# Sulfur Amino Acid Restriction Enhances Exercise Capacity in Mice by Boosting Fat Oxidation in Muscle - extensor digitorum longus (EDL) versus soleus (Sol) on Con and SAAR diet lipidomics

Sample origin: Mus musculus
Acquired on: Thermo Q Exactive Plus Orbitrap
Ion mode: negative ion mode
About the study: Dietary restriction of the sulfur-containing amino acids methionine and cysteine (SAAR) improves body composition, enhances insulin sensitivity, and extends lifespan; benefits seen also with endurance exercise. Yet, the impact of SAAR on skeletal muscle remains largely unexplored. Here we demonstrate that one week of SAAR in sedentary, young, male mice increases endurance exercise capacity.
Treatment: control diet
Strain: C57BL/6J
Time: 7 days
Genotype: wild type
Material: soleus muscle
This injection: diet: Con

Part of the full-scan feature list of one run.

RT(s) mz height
623 493.426 9.5e5
623 733.566 2.3e5
623 397.332 2.2e5
623 556.422 1.8e5
623 761.590 1.7e5
623 846.551 1.5e5
623 507.311 1.3e5
625 497.291 4.7e5
625 655.443 2.5e5
625 794.497 1.5e5
626 409.236 8.0e5
626 257.819 7.6e5
626 283.243 5.5e5
626 836.509 3.5e5
626 488.075 3.2e5
626 439.416 2.7e5
626 221.842 2.6e5
626 963.584 1.8e5
626 368.316 1.3e5
626 655.474 1.2e5
627 255.822 7.1e5
627 349.157 6.9e5
627 461.348 4.6e5
627 979.845 3.2e5
627 975.547 3.2e5
627 259.816 3.0e5
627 337.194 2.2e5
627 341.306 1.9e5
627 467.374 1.8e5
627 696.426 1.6e5
627 440.075 1.4e5
629 555.325 2.5e5
629 433.332 2.4e5
629 631.474 1.8e5
629 559.473 1.6e5
629 584.477 1.6e5
629 435.384 1.5e5
629 442.071 1.4e5
629 773.642 1.3e5
629 205.160 1.3e5
629 872.566 1.3e5
630 482.068 3.1e5
630 303.066 2.8e5
630 583.474 2.4e5
630 303.404 2.3e5
630 605.457 1.4e5
630 584.454 1.3e5
632 295.264 5.4e5
632 732.294 4.6e5
632 856.532 1.9e5
633 661.469 1.2e6
633 242.176 9.3e5
633 709.469 2.9e5
633 710.472 2.1e5
633 355.322 1.6e5
633 339.233 1.3e5
634 315.233 1.1e6
634 467.410 4.5e5
634 929.559 2.0e5
634 506.093 2.0e5
634 380.988 1.4e5
634 444.225 1.3e5
636 427.234 9.8e5
636 861.501 7.2e5
636 669.458 5.0e5
636 581.479 4.2e5
636 551.468 3.8e5
636 649.469 1.6e5
636 471.260 1.5e5
636 508.090 1.5e5
636 864.476 1.4e5
636 381.463 1.4e5
636 651.485 1.3e5
636 697.469 1.3e5
637 755.475 8.1e5
637 415.322 2.3e5
637 637.469 2.3e5
637 383.353 2.3e5
637 767.688 1.8e5
637 670.409 1.6e5
639 341.270 1.1e6
639 791.451 7.9e5
639 220.147 6.6e5
639 818.468 5.6e5
639 770.663 1.7e5
639 869.467 1.4e5
640 787.657 1.2e6
640 790.632 1.1e6
640 750.305 9.6e5
640 665.500 3.0e5
640 887.618 1.9e5
640 341.248 1.7e5
640 920.567 1.6e5
641 553.484 3.8e5
641 949.604 2.2e5
641 586.469 1.9e5
641 766.615 1.6e5
641 643.438 1.4e5
641 425.364 1.3e5
643 753.280 5.0e5
